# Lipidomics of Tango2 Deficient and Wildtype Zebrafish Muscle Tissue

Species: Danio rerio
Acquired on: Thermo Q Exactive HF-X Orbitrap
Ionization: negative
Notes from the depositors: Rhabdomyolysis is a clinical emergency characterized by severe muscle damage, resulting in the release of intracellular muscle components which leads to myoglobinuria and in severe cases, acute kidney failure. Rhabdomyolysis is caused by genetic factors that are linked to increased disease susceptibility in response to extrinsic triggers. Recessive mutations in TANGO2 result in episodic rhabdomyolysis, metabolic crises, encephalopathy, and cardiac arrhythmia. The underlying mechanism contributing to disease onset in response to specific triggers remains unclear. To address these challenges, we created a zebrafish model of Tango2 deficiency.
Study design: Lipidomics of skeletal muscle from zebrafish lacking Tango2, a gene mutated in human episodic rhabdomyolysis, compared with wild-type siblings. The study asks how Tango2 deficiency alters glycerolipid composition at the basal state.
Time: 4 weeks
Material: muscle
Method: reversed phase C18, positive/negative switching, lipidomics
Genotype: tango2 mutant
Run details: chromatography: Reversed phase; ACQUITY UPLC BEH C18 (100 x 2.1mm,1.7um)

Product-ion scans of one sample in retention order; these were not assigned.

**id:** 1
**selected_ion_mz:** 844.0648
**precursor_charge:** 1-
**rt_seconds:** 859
m/z,Height
708.6280,1.00
60.9521,0.95
314.6750,0.33
97.9902,0.33

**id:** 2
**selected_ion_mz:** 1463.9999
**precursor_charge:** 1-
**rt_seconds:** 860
m/z,Height
152.9954,1.00
279.2336,0.92
277.2157,0.53
281.2461,0.52
219.0597,0.51
295.2620,0.27
267.2348,0.26
403.2268,0.15
307.2623,0.14
1150.1488,0.13
292.6918,0.13
305.2432,0.13
577.0602,0.12
115.8361,0.12
816.9519,0.12
134.1475,0.11
363.0237,0.11
104.0105,0.11
129.9987,0.11

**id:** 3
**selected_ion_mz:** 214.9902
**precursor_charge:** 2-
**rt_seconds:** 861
m/z,Height
214.9933,1.00
182.8595,0.73
194.9871,0.51
125.8725,0.39
166.9923,0.29
128.9951,0.18
153.1276,0.15
195.0064,0.14
197.1179,0.12
157.8627,0.12
159.0425,0.11
60.9517,0.11
171.1018,0.11
125.0972,0.09
153.0913,0.08
60.9485,0.07
116.9949,0.06
167.0099,0.06
55.0179,0.06
65.1640,0.06
76.0731,0.05
62.3049,0.05

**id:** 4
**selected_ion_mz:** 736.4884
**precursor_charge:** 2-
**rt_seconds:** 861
m/z,Height
279.2334,1.00
281.2492,0.95
277.2180,0.54
152.9953,0.46
255.2329,0.39
305.2492,0.29
307.2639,0.22
280.2343,0.13
301.7061,0.12
282.2498,0.10
303.2321,0.09
415.2255,0.08
701.8313,0.07
278.2194,0.07
253.2157,0.06
391.2231,0.06
256.2370,0.06
413.2100,0.06
782.7059,0.05
327.2311,0.05
586.9545,0.04
493.7095,0.04
518.5703,0.04
423.0812,0.04
176.0210,0.04
306.2509,0.04
208.5812,0.04
115.8010,0.04

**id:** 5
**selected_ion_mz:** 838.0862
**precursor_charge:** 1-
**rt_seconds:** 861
m/z,Height
838.0886,1.00
60.9446,0.62
283.2650,0.57
152.9956,0.43
78.9584,0.43
701.8536,0.39
168.8307,0.28
381.2841,0.23
505.1434,0.21
548.3095,0.20
77.0794,0.20

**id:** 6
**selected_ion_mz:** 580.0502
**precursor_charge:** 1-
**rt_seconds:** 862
m/z,Height
580.0501,1.00
367.0354,0.09
560.0435,0.02
219.0743,0.02
491.0471,0.01
559.0355,0.01
219.0488,0.01
432.0210,0.01
189.7724,0.01
405.9583,0.01

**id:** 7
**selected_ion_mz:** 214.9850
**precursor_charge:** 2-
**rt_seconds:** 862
m/z,Height
182.8596,1.00
194.9870,0.69
166.9925,0.48
125.8723,0.46
153.1276,0.24
128.9948,0.22
116.9950,0.18
171.1013,0.17
195.0061,0.16
197.1178,0.16
219.0654,0.16
60.9467,0.15
219.0326,0.14
157.8630,0.11
59.0129,0.11
159.0410,0.11
153.0907,0.10
127.0755,0.10
204.8384,0.09
67.6728,0.08
60.8354,0.08
60.9542,0.08

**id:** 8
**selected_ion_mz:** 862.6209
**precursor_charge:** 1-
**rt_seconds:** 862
m/z,Height
60.9478,1.00
702.4560,0.59
213.0155,0.58
695.3406,0.53
486.9734,0.41
148.9158,0.39
132.8320,0.36

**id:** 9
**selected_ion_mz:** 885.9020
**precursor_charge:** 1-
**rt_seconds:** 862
m/z,Height
885.9051,1.00
702.1910,0.23
283.2653,0.19
303.2356,0.18
803.1352,0.17
78.9579,0.16
241.0136,0.15
702.0646,0.15
74.0679,0.14
158.9896,0.14
197.0638,0.14
99.0404,0.13
298.2014,0.12

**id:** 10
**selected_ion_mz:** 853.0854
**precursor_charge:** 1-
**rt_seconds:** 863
m/z,Height
853.0865,1.00
709.4003,0.26
213.0145,0.21
60.9523,0.19
60.9555,0.11
528.5229,0.09
541.6925,0.08
191.0534,0.08
144.9800,0.08

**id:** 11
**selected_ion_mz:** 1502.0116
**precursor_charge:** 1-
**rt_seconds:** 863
m/z,Height
279.2334,1.00
152.9953,0.87
281.2493,0.63
307.2655,0.28
305.2463,0.27
709.5256,0.20
277.2159,0.20
415.2253,0.20
280.2353,0.20
282.2509,0.17
417.2408,0.09
413.2062,0.08
673.0043,0.07
300.4128,0.06
884.5884,0.06
245.8593,0.06
128.8246,0.05

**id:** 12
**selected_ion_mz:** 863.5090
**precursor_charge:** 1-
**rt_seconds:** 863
m/z,Height
301.7058,1.00
60.9478,0.71
702.0754,0.58
213.0142,0.43
330.9536,0.30
171.1646,0.30
293.0836,0.30
113.0319,0.29
724.3141,0.29
325.0341,0.27
105.8607,0.27
69.0702,0.25

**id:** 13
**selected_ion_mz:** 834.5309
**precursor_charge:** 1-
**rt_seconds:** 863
m/z,Height
283.2654,1.00
152.9953,0.48
78.9580,0.28
419.2520,0.18
60.9452,0.17
701.9972,0.14
327.2324,0.14
437.2643,0.10
780.3181,0.09
101.9770,0.09
621.7128,0.08
225.7388,0.08
574.1808,0.08
147.0655,0.08

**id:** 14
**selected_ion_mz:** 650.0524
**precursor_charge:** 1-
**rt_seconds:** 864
m/z,Height
650.0515,1.00
213.0144,0.19
436.0281,0.13
435.0245,0.11
60.9489,0.05
387.0223,0.05
348.0186,0.04
60.9457,0.04
328.0138,0.03
437.0394,0.03
174.0089,0.03
347.0086,0.03
368.0243,0.03
428.6943,0.03
373.0207,0.02
104.8752,0.02

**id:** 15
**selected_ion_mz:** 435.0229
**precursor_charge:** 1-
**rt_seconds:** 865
m/z,Height
435.0232,1.00
327.0074,0.03
415.0215,0.03
347.0112,0.02
395.0067,0.01
152.9952,0.01
60.9464,0.01
306.9996,0.01
60.9495,0.01
374.9900,0.01
118.0624,0.01

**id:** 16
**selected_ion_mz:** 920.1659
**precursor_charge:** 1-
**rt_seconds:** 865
m/z,Height
920.1617,1.00
702.1795,0.52
769.0174,0.41
271.8104,0.35

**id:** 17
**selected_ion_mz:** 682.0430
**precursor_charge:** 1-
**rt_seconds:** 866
m/z,Height
453.0338,1.00
682.0419,0.52
213.0142,0.41
143.0107,0.21
650.0525,0.10
229.0105,0.07
60.9435,0.06
239.0104,0.06
60.9469,0.04
92.9949,0.04
210.0025,0.03
156.1783,0.03
387.0204,0.03

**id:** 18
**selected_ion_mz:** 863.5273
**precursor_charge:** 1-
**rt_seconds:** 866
m/z,Height
213.0148,1.00
701.7171,0.91
60.9494,0.72
60.9462,0.70
140.8710,0.43
325.0220,0.40

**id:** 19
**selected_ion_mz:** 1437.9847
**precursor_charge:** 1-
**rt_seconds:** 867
m/z,Height
279.2341,1.00
152.9956,1.00
281.2483,0.88
267.2316,0.60
277.2153,0.50
708.7095,0.34
241.2149,0.19
417.2450,0.18
186.9054,0.18
171.1321,0.17

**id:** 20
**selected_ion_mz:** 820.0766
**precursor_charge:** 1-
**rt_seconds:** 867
m/z,Height
820.0750,1.00
60.9486,0.31
701.5252,0.22
649.8266,0.16
85.9797,0.16

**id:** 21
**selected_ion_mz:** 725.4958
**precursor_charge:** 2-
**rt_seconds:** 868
m/z,Height
281.2492,1.00
279.2334,0.68
152.9953,0.23
282.2530,0.16
277.2180,0.12
280.2365,0.10
415.2258,0.07
255.2323,0.05
417.2423,0.04
307.2630,0.04
278.2203,0.03
219.4517,0.03
253.2165,0.02
219.4267,0.02

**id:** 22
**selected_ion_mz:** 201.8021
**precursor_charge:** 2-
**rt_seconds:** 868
m/z,Height
164.8357,1.00
201.8020,0.82
166.8328,0.31
159.8934,0.04

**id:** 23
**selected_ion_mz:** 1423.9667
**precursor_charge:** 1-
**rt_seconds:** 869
m/z,Height
152.9949,1.00
279.2329,0.80
281.2506,0.69
255.2326,0.63
253.2161,0.61
277.2165,0.30
701.9072,0.18
1332.7222,0.16
607.2876,0.16
1173.5598,0.15
1160.7654,0.15
358.1757,0.15
117.0496,0.15
409.1049,0.14
319.3966,0.13

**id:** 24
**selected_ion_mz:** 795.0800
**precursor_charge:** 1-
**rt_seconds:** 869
m/z,Height
795.0842,1.00
281.2490,0.61
301.7047,0.48
60.9433,0.48
701.8622,0.46
213.0119,0.30
429.0956,0.25
664.4824,0.24
152.9946,0.24
411.3051,0.24
409.1135,0.21
94.0166,0.21

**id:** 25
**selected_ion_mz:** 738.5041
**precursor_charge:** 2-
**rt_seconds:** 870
m/z,Height
281.2491,1.00
279.2332,0.95
307.2647,0.50
152.9952,0.34
277.2179,0.24
282.2523,0.20
305.2493,0.16
280.2367,0.15
309.2806,0.15
415.2224,0.11
308.2662,0.08
255.2313,0.06
306.2502,0.06
278.2179,0.05
303.2306,0.04
417.2416,0.04
253.2152,0.03
701.6155,0.03
275.2011,0.03
1159.2933,0.02
209.0219,0.02
171.5788,0.02
421.0139,0.02
408.8986,0.02

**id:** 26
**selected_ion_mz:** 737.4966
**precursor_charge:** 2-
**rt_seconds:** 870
m/z,Height
281.2490,1.00
279.2334,0.83
307.2650,0.34
152.9953,0.34
277.2181,0.32
255.2333,0.22
305.2493,0.22
282.2526,0.12
280.2370,0.12
415.2253,0.08
309.2779,0.07
278.2180,0.06
281.2835,0.06
303.2314,0.05
413.2099,0.05
256.2349,0.04
308.2647,0.04
283.2634,0.04
307.2289,0.03
417.2383,0.03
701.5547,0.03
253.2167,0.03
934.5283,0.03
306.2529,0.03
451.8866,0.03
172.6226,0.02
277.1883,0.02
130.9384,0.02

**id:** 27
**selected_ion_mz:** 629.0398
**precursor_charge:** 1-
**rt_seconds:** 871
m/z,Height
629.0396,1.00
60.9533,0.02
60.9499,0.02
609.0317,0.02
501.0179,0.01
416.0294,0.01
347.0139,0.01
229.1086,0.01
383.2960,0.01
591.2337,0.01

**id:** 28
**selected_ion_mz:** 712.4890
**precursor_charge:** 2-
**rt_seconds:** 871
m/z,Height
281.2491,1.00
279.2328,0.37
253.2174,0.29
255.2335,0.28
152.9950,0.23
277.2190,0.18
282.2513,0.09
280.2350,0.06
301.7066,0.04
227.1996,0.04
254.2188,0.04
415.2226,0.03
132.3029,0.03
391.2215,0.03
278.2213,0.03
702.7756,0.03

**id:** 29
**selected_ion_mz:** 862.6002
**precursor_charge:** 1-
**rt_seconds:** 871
m/z,Height
218.9476,1.00
213.0154,0.46
271.1371,0.38

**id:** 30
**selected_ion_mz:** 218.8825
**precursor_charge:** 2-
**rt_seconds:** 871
m/z,Height
199.0002,1.00
174.9887,0.85
178.9925,0.71
198.9819,0.51
160.8419,0.51
170.9879,0.45
190.9928,0.43
60.9512,0.31
60.9544,0.31
158.8926,0.31
175.0380,0.25
201.8361,0.24
199.0188,0.24
132.9898,0.20
61.9875,0.18
99.7657,0.18
157.8851,0.18
95.3257,0.17
142.8986,0.17
154.9923,0.16
85.0285,0.15
109.2988,0.14
65.0051,0.14

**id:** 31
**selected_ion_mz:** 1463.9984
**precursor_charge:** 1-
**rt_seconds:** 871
m/z,Height
152.9949,1.00
279.2309,0.82
281.2472,0.71
708.9473,0.71
277.2172,0.42
267.2326,0.30
1103.7495,0.22
507.5314,0.21
205.8327,0.21

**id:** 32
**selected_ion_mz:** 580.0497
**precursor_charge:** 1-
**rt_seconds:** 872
m/z,Height
580.0500,1.00
367.0351,0.09
559.0361,0.02
491.0469,0.02
560.0444,0.02
60.9519,0.01
540.0405,0.01
347.0285,0.01
60.9549,0.01
346.1278,0.01
471.0236,0.01
99.1222,0.01
353.0667,0.01

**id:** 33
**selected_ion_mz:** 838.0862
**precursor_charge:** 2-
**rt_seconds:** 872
m/z,Height
838.0864,1.00
219.0657,0.05
283.2605,0.05
152.9948,0.04
284.2650,0.03
803.8608,0.02
1450.6813,0.02
1568.3405,0.02

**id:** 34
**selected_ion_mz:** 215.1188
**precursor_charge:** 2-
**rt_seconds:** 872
m/z,Height
182.8603,1.00
125.8723,0.87
194.9875,0.69
166.9925,0.48
153.1284,0.33
157.8631,0.28
128.9953,0.22
195.0073,0.20
197.1187,0.20
171.1024,0.17
60.9469,0.14
159.0421,0.10
174.9990,0.10
164.9966,0.10
116.9949,0.10
154.8031,0.09
59.0129,0.08
112.2517,0.08
153.5426,0.08
126.4194,0.08
153.0910,0.07
125.0957,0.07
57.7954,0.07

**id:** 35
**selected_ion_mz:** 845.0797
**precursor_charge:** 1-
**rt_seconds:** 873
m/z,Height
845.0725,1.00
219.0426,0.87
219.0686,0.68
692.6434,0.38
484.0251,0.34
399.2113,0.33
64.9166,0.31
85.0963,0.30

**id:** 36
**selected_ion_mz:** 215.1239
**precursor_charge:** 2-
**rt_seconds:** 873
m/z,Height
182.8595,1.00
125.8725,0.91
194.9872,0.67
215.1278,0.46
166.9919,0.39
157.8625,0.32
153.1277,0.26
197.1169,0.20
128.9949,0.19
195.0056,0.19
219.0309,0.17
219.0553,0.16
60.5938,0.16
171.1026,0.13
167.0090,0.11
159.0419,0.11
123.9016,0.09
153.0912,0.08
191.2014,0.07
194.7001,0.07
73.8963,0.07

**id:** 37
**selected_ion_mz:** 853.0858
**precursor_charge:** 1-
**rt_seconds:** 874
m/z,Height
853.0868,1.00
301.7094,0.35
709.9632,0.21
60.9535,0.21
709.8212,0.20
213.0153,0.17
847.6640,0.11
219.2013,0.10
81.1070,0.10
84.0115,0.10
92.0067,0.10
111.0611,0.10

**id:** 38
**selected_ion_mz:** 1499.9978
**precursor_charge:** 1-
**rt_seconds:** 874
m/z,Height
152.9950,1.00
279.2336,0.99
281.2485,0.89
218.9532,0.47
277.2147,0.29
307.2606,0.19
415.2262,0.18
255.2324,0.16
697.4935,0.13
137.9648,0.13
246.2813,0.12
127.0328,0.12

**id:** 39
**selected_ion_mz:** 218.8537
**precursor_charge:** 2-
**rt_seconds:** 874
m/z,Height
160.8418,1.00
174.9895,0.93
199.0006,0.83
178.9921,0.75
198.9820,0.55
190.9912,0.47
170.9875,0.33
175.0369,0.31
157.8853,0.29
142.8972,0.28
61.9873,0.26
60.5993,0.24
201.8340,0.22
215.6077,0.21
128.8182,0.21
105.9238,0.20
154.9914,0.20
61.1036,0.19
116.7413,0.19
132.9895,0.19
146.2154,0.18
179.0083,0.17
218.8505,0.17
63.8377,0.16
51.6463,0.15

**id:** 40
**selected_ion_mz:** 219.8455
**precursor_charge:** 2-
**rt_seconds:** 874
m/z,Height
219.8455,1.00
160.8416,0.11
201.8345,0.02
202.8870,0.02
184.8766,0.01
159.8932,0.01
201.8788,0.01
143.8983,0.01
60.5976,0.01
129.8666,0.01
158.8853,0.01
174.8412,0.01

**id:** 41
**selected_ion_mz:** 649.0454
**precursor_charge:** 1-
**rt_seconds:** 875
m/z,Height
649.0461,1.00
435.0236,0.20
629.0369,0.04
60.9446,0.03
213.0142,0.03
347.0118,0.02
580.0535,0.02
387.0256,0.02
60.9478,0.02
367.0243,0.02
81.0901,0.01
52.8989,0.01

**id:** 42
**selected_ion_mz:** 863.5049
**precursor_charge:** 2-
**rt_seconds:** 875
m/z,Height
215.8968,1.00
215.8708,0.37
301.6624,0.31
213.0146,0.28
60.7710,0.23
435.0260,0.15
612.5827,0.15
169.2517,0.13
65.7357,0.13
103.2237,0.12

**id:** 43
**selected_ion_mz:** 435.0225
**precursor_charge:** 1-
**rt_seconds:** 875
m/z,Height
435.0233,1.00
327.0059,0.03
347.0141,0.02
415.0248,0.02
60.9485,0.01
367.0185,0.01
395.0078,0.01
152.9952,0.01
307.0011,0.01

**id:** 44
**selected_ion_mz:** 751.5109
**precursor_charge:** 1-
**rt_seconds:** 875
m/z,Height
279.2334,1.00
281.2491,0.96
307.2671,0.79
152.9951,0.73
305.2495,0.37
309.2812,0.26
60.9453,0.26
277.2186,0.20
282.2539,0.20
701.8558,0.20
283.2654,0.19
301.7123,0.16
308.2671,0.15
60.9423,0.14
747.2071,0.14
297.2081,0.14
74.9901,0.13
161.1978,0.12
284.2668,0.12

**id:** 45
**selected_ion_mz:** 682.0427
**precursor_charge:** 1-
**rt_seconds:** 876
m/z,Height
453.0333,1.00
682.0428,0.49
213.0145,0.41
143.0109,0.18
239.0122,0.07
60.9453,0.07
229.0103,0.05
92.9949,0.04
650.0566,0.04
59.9392,0.03
384.0161,0.03
140.1028,0.03
444.7175,0.03
138.1035,0.03
68.9802,0.02

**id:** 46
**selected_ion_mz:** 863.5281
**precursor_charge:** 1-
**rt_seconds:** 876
m/z,Height
60.9486,1.00
213.0145,0.73
435.0188,0.52
379.3741,0.49
202.8973,0.44

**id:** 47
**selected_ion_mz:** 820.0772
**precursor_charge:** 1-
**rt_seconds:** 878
m/z,Height
820.0754,1.00
708.9834,0.15
60.9524,0.12
281.2513,0.07
468.2002,0.06
129.1358,0.06
166.8540,0.05
298.3025,0.05
347.6990,0.05
148.1881,0.05

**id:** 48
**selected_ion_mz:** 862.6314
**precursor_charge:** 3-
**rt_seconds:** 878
m/z,Height
215.1843,1.00
215.2109,0.44
204.4824,0.10

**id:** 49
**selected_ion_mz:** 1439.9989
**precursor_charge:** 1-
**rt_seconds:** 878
m/z,Height
152.9952,1.00
279.2309,0.74
281.2471,0.73
708.6748,0.73
267.2315,0.39
953.0739,0.29
1203.4897,0.28
269.2501,0.25
937.4243,0.24
215.7558,0.23

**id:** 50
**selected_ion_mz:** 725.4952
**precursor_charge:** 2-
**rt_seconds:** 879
m/z,Height
281.2491,1.00
279.2335,0.62
152.9953,0.21
282.2531,0.15
277.2182,0.12
255.2338,0.11
280.2363,0.09
415.2255,0.08
307.2632,0.04
417.2403,0.03
253.2169,0.03
256.2366,0.02
278.2197,0.02
391.2269,0.02

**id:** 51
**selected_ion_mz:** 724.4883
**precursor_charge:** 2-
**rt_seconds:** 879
m/z,Height
281.2491,1.00
279.2334,0.64
255.2334,0.33
277.2180,0.28
152.9952,0.26
282.2528,0.11
280.2369,0.09
301.6567,0.08
278.2196,0.07
415.2265,0.06
708.8146,0.05
391.2231,0.03
413.2092,0.03
283.2631,0.03
253.2170,0.02
117.2931,0.02
256.2354,0.02
417.2423,0.02
255.2051,0.02
851.5388,0.02
148.0872,0.02
242.1685,0.02
